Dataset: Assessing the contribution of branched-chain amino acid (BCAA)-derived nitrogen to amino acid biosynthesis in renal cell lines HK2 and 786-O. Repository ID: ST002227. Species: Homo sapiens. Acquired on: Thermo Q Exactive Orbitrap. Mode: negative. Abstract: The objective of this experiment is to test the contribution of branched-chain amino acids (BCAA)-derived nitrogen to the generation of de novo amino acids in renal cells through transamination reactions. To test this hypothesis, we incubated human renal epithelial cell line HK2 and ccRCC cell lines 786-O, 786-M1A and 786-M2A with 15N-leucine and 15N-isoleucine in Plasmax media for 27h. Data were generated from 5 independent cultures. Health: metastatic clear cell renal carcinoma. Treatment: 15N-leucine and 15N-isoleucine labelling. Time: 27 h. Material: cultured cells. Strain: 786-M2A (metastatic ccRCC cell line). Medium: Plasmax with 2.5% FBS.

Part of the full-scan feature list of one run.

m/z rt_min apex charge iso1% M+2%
427.908 7.25 6.3e4 - - -
212.883 7.25 5.9e4 - - -
152.071 7.25 5.4e4 - - -
293.175 7.28 4.8e5 1 26 -
161.045 7.28 1.3e5 - - -
160.841 7.28 8.6e4 - - -
287.091 7.28 7.5e4 - - -
202.071 7.28 6.5e4 - - -
131.071 7.28 6.5e4 - - -
227.128 7.28 6.2e4 - - -
111.008 7.28 5.9e4 - - -
129.092 7.30 6.1e5 - - -
100.985 7.30 5.7e5 - - -
82.954 7.30 1.2e5 - - -
187.097 7.30 6.9e4 - - -
153.868 7.30 6.3e4 - - -
146.045 7.30 5.9e4 - - -
223.108 7.30 5.3e4 - - -
96.980 7.30 5.3e4 - - -
244.118 7.30 5.2e4 - - -
101.024 7.32 8.0e5 1 6 -
103.999 7.32 5.9e5 - - -
138.860 7.32 4.3e5 - - -
135.894 7.32 4.0e5 - - -
85.029 7.32 2.9e5 - - -
80.917 7.32 1.1e5 - - -
185.081 7.32 9.1e4 - - -
174.839 7.32 9.0e4 - - -
417.179 7.32 8.8e4 - - -
226.108 7.32 8.0e4 - - -
206.103 7.32 7.4e4 - - -
147.029 7.32 7.0e4 - - -
201.076 7.32 6.9e4 - - -
215.092 7.32 6.8e4 - - -
419.175 7.32 5.8e4 - - -
155.865 7.32 5.6e4 - - -
99.008 7.32 5.4e4 - - -
184.061 7.32 5.4e4 - - -
176.825 7.32 5.4e4 - - -
170.833 7.34 6.5e5 - - -
172.829 7.34 3.3e5 - - -
174.828 7.34 1.5e5 - - -
172.842 7.34 7.0e4 - - -
84.951 7.34 5.4e4 - - -
154.087 7.36 2.0e5 - - -
160.097 7.36 1.3e5 - - -
126.905 7.36 6.6e4 - - -
129.092 7.38 6.8e5 - - -
169.086 7.38 3.3e5 - - -
95.980 7.38 2.8e5 - - -
125.097 7.38 1.0e5 - - -
202.048 7.38 9.2e4 - - -
269.900 7.38 7.5e4 - - -
158.982 7.38 6.4e4 - - -
256.236 7.40 9.9e4 - - -
168.836 7.42 4.2e5 - - -
455.079 7.42 5.8e4 - - -
154.037 7.45 2.3e5 - - -
167.012 7.45 6.3e4 - - -
145.123 7.47 2.2e5 - - -
301.071 7.47 6.5e4 - - -
202.997 7.49 6.7e4 - - -
284.267 7.49 6.7e4 - - -
226.976 7.49 5.9e4 - - -
183.015 7.53 1.7e5 - - -
155.071 7.53 7.8e4 - - -
348.875 7.53 6.6e4 - - -
182.031 7.55 7.6e5 1 6 -
335.049 7.55 6.8e5 1 10 -
166.013 7.55 2.1e5 - - -
189.002 7.55 1.3e5 - - -
139.026 7.55 1.0e5 - - -
215.781 7.55 7.0e4 - - -
357.030 7.55 5.7e4 - - -
198.892 7.55 5.6e4 - - -
220.992 7.55 5.4e4 - - -
173.828 7.58 6.5e5 - - -
92.021 7.58 1.5e5 - - -
213.783 7.58 1.0e5 - - -
175.825 7.58 6.8e4 - - -
127.040 7.58 6.3e4 - - -
136.891 7.60 9.3e5 - - -
94.925 7.60 8.3e5 - - -
246.056 7.60 7.0e5 - - -
128.035 7.60 6.7e5 - - -
197.807 7.60 3.7e5 - - -
195.810 7.60 3.1e5 - - -
273.100 7.60 2.9e5 - - -
168.018 7.60 2.4e5 - - -
329.152 7.60 2.3e5 - - -
199.804 7.60 2.1e5 - - -
256.059 7.60 2.0e5 - - -
224.979 7.60 1.8e5 - - -
96.922 7.60 1.5e5 - - -
174.828 7.60 1.2e5 - - -
196.064 7.60 1.0e5 - - -
115.053 7.60 9.8e4 - - -
336.898 7.60 6.3e4 - - -
210.939 7.60 6.2e4 - - -
230.016 7.60 6.1e4 - - -
